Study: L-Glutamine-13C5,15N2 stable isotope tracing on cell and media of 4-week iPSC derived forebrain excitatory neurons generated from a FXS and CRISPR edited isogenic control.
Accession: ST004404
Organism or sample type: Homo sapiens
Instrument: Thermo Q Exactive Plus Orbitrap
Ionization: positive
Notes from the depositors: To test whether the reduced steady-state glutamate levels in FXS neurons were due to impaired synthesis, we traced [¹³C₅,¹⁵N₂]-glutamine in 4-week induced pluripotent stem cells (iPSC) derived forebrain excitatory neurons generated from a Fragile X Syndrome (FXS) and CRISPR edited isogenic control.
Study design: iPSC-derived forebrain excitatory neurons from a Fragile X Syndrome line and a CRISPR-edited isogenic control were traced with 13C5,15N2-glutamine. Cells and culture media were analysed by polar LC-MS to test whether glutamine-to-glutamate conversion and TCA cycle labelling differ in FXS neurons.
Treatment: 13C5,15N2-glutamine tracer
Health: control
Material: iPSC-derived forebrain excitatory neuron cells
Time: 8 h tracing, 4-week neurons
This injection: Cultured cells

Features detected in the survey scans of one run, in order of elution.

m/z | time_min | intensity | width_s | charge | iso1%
298.103 | 7.18 | 3.1e5 | 12 | - | -
175.108 | 7.18 | 2.0e5 | 13 | - | -
167.053 | 7.18 | 1.8e5 | 7 | - | -
284.197 | 7.18 | 1.5e5 | 19 | - | -
387.161 | 7.18 | 9.2e4 | 10 | - | -
244.031 | 7.18 | 8.7e4 | 7 | - | -
173.092 | 7.18 | 8.2e4 | 29 | - | -
362.081 | 7.18 | 7.5e4 | 6 | - | -
120.056 | 7.18 | 6.7e4 | 30 | - | -
161.096 | 7.18 | 6.5e4 | 30 | - | -
399.123 | 7.18 | 6.3e4 | 9 | - | -
134.071 | 7.18 | 4.3e4 | 10 | - | -
340.100 | 7.21 | 2.6e5 | 13 | - | -
368.036 | 7.21 | 1.2e5 | 9 | - | -
404.152 | 7.21 | 1.0e5 | 10 | - | -
150.027 | 7.21 | 6.9e4 | 10 | - | -
150.128 | 7.21 | 6.7e4 | 24 | - | -
464.111 | 7.21 | 6.0e4 | 6 | - | -
131.016 | 7.21 | 5.3e4 | 7 | - | -
144.081 | 7.21 | 4.3e4 | 13 | - | -
286.130 | 7.23 | 2.8e5 | 13 | - | -
203.139 | 7.23 | 9.0e4 | 10 | - | -
133.080 | 7.23 | 8.5e4 | 37 | - | -
346.042 | 7.23 | 8.1e4 | 9 | - | -
488.171 | 7.23 | 7.1e4 | 7 | - | -
115.051 | 7.23 | 7.1e4 | 33 | - | -
95.086 | 7.23 | 6.1e4 | 35 | - | -
708.510 | 7.23 | 5.6e4 | 9 | - | -
140.107 | 7.23 | 5.6e4 | 26 | - | -
186.124 | 7.23 | 5.6e4 | 32 | - | -
134.118 | 7.23 | 5.4e4 | 23 | - | -
466.189 | 7.26 | 3.8e5 | 7 | - | -
509.195 | 7.26 | 1.8e5 | 6 | - | -
531.177 | 7.26 | 1.7e5 | 6 | - | -
293.057 | 7.26 | 1.7e5 | 10 | - | -
207.080 | 7.26 | 1.4e5 | 7 | - | -
259.092 | 7.26 | 1.1e5 | 9 | - | -
212.105 | 7.26 | 9.1e4 | 10 | - | -
140.038 | 7.26 | 7.2e4 | 36 | - | -
318.097 | 7.26 | 7.2e4 | 7 | - | -
301.093 | 7.26 | 6.7e4 | 7 | - | -
159.077 | 7.26 | 5.4e4 | 14 | - | -
184.133 | 7.26 | 4.6e4 | 11 | - | -
299.065 | 7.28 | 4.3e5 | 13 | - | -
366.062 | 7.28 | 2.2e5 | 10 | - | -
372.070 | 7.28 | 1.0e5 | 9 | - | -
315.039 | 7.28 | 7.8e4 | 9 | - | -
268.177 | 7.28 | 6.6e4 | 12 | - | -
148.087 | 7.28 | 5.8e4 | 23 | - | -
74.061 | 7.30 | 7.6e5 | 6 | - | -
196.098 | 7.30 | 3.0e5 | 29 | - | -
284.164 | 7.30 | 2.3e5 | 14 | - | -
122.097 | 7.30 | 6.9e4 | 39 | - | -
292.035 | 7.30 | 6.6e4 | 17 | - | -
205.097 | 7.30 | 5.7e4 | 9 | - | -
144.066 | 7.33 | 8.4e5 | 6 | - | -
208.064 | 7.33 | 6.0e5 | 10 | - | -
325.052 | 7.33 | 2.3e5 | 11 | - | -
432.080 | 7.33 | 2.2e5 | 9 | - | -
353.192 | 7.33 | 1.6e5 | 14 | - | -
354.102 | 7.33 | 8.8e4 | 7 | - | -
298.129 | 7.33 | 8.7e4 | 7 | - | -
194.010 | 7.33 | 8.6e4 | 10 | - | -
96.922 | 7.33 | 8.6e4 | 11 | - | -
357.023 | 7.33 | 8.1e4 | 9 | - | -
228.087 | 7.35 | 7.3e5 | 10 | - | -
292.085 | 7.35 | 5.4e5 | 10 | 1 | 12
80.948 | 7.35 | 2.9e5 | 14 | - | -
294.118 | 7.35 | 2.8e5 | 11 | - | -
244.064 | 7.35 | 2.7e5 | 10 | - | -
198.011 | 7.35 | 2.1e5 | 11 | - | -
192.087 | 7.35 | 2.1e5 | 13 | - | -
216.087 | 7.35 | 1.6e5 | 10 | - | -
717.060 | 7.35 | 1.2e5 | 7 | - | -
497.060 | 7.35 | 9.8e4 | 7 | - | -
208.082 | 7.35 | 9.4e4 | 10 | - | -
129.055 | 7.35 | 9.4e4 | 20 | - | -
283.050 | 7.35 | 7.1e4 | 6 | - | -
121.975 | 7.35 | 6.8e4 | 6 | - | -
313.176 | 7.35 | 6.2e4 | 33 | - | -
202.070 | 7.35 | 5.3e4 | 9 | - | -
338.050 | 7.38 | 2.0e5 | 9 | - | -
200.092 | 7.38 | 2.0e5 | 10 | - | -
156.984 | 7.38 | 1.7e5 | 16 | - | -
182.033 | 7.38 | 1.7e5 | 27 | - | -
444.056 | 7.38 | 1.4e5 | 7 | - | -
340.047 | 7.38 | 1.4e5 | 11 | - | -
210.076 | 7.38 | 1.3e5 | 10 | - | -
213.094 | 7.38 | 1.2e5 | 19 | - | -
285.047 | 7.38 | 1.1e5 | 10 | - | -
170.097 | 7.38 | 1.1e5 | 27 | - | -
179.041 | 7.38 | 1.0e5 | 11 | - | -
196.007 | 7.38 | 1.0e5 | 11 | - | -
501.053 | 7.38 | 8.6e4 | 7 | - | -
274.074 | 7.38 | 8.4e4 | 9 | - | -
391.053 | 7.38 | 7.2e4 | 7 | - | -
184.097 | 7.38 | 7.1e4 | 11 | - | -
383.217 | 7.38 | 6.5e4 | 16 | - | -
112.040 | 7.38 | 6.5e4 | 20 | - | -
182.093 | 7.38 | 5.8e4 | 9 | - | -
